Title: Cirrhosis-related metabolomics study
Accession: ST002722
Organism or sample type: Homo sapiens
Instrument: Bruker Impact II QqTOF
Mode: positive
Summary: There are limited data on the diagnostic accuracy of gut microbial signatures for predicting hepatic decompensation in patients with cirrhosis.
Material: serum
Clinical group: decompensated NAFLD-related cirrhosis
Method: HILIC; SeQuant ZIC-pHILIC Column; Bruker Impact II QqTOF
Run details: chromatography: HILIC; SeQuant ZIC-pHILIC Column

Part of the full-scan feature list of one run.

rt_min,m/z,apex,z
1.91,551.395,1.8e4,2
1.91,587.423,1.5e4,2
1.91,536.390,1.5e4,2
1.91,507.369,1.5e4,2
1.91,566.401,1.4e4,2
1.91,638.456,1.3e4,2
1.91,500.361,1.2e4,2
1.91,682.985,1.2e4,-
1.91,522.373,1.2e4,2
1.91,565.410,1.2e4,2
1.91,616.444,1.2e4,2
1.91,733.515,1.1e4,2
1.91,711.503,1.1e4,2
1.91,689.489,1.1e4,-
1.91,514.376,1.0e4,2
1.91,478.348,1.0e4,2
1.91,762.537,9.8e3,2
1.91,376.259,9.0e3,-
1.91,456.335,6.9e3,-
1.91,645.464,6.8e3,2
1.91,471.340,6.3e3,2
1.91,667.979,6.2e3,-
1.91,740.521,6.2e3,2
1.91,572.416,5.7e3,-
1.91,531.356,5.3e3,-
1.91,449.328,5.3e3,-
1.91,696.494,5.2e3,-
1.91,864.615,4.9e3,-
1.91,719.012,4.6e3,-
1.91,623.447,4.6e3,-
1.91,747.527,4.3e3,2
1.91,952.671,4.3e3,-
1.91,769.541,3.9e3,2
1.91,601.431,3.3e3,-
1.96,520.348,2.6e4,1
1.96,646.454,2.5e4,2
1.96,617.434,2.0e4,2
1.96,704.497,2.0e4,2
1.96,690.482,2.0e4,2
1.96,719.501,2.0e4,2
1.96,573.408,1.9e4,2
1.96,338.342,1.9e4,1
1.96,668.469,1.8e4,2
1.96,748.522,1.7e4,2
1.96,697.489,1.7e4,2
1.96,712.497,1.6e4,2
1.96,639.449,1.6e4,2
1.96,588.415,1.6e4,2
1.96,544.387,1.6e4,2
1.96,661.461,1.5e4,2
1.96,726.509,1.5e4,2
1.96,676.471,1.4e4,2
1.96,792.551,1.4e4,2
1.96,610.429,1.3e4,2
1.96,763.528,1.3e4,2
1.96,741.515,1.3e4,2
1.96,683.475,1.2e4,2
1.96,777.541,1.2e4,2
1.96,559.394,1.1e4,2
1.96,770.535,1.1e4,2
1.96,537.380,1.0e4,2
1.96,755.530,1.0e4,2
1.96,836.580,9.8e3,1
1.96,515.367,9.5e3,2
1.96,625.437,8.9e3,2
1.96,806.570,8.7e3,2
1.96,530.378,8.7e3,2
1.96,821.570,8.5e3,2
1.96,799.557,8.4e3,2
1.96,493.353,7.3e3,2
1.96,486.349,6.8e3,2
1.96,534.369,6.8e3,1
1.96,894.625,6.7e3,-
1.96,880.610,6.2e3,-
1.96,784.547,5.7e3,2
1.96,675.674,5.5e3,-
1.96,828.575,5.3e3,2
1.96,508.360,5.2e3,2
1.96,938.657,4.9e3,-
1.96,908.641,4.7e3,-
1.96,835.582,4.4e3,2
1.96,503.322,4.3e3,-
1.96,464.334,3.8e3,-
1.96,602.755,3.6e3,3
1.96,552.889,3.6e3,-
1.96,587.748,3.4e3,3
1.96,352.321,3.3e3,-
1.96,813.566,3.3e3,-
1.96,996.693,3.3e3,-
1.96,858.097,3.3e3,2
1.96,982.677,3.3e3,-
2.01,492.316,1.3e4,1
2.01,647.450,1.1e4,2
2.01,756.523,1.1e4,2
2.01,698.483,1.0e4,2
2.01,727.503,9.7e3,2
2.01,822.570,9.6e3,1
2.01,785.541,8.9e3,2
2.01,691.475,8.6e3,2
2.01,807.558,8.1e3,2
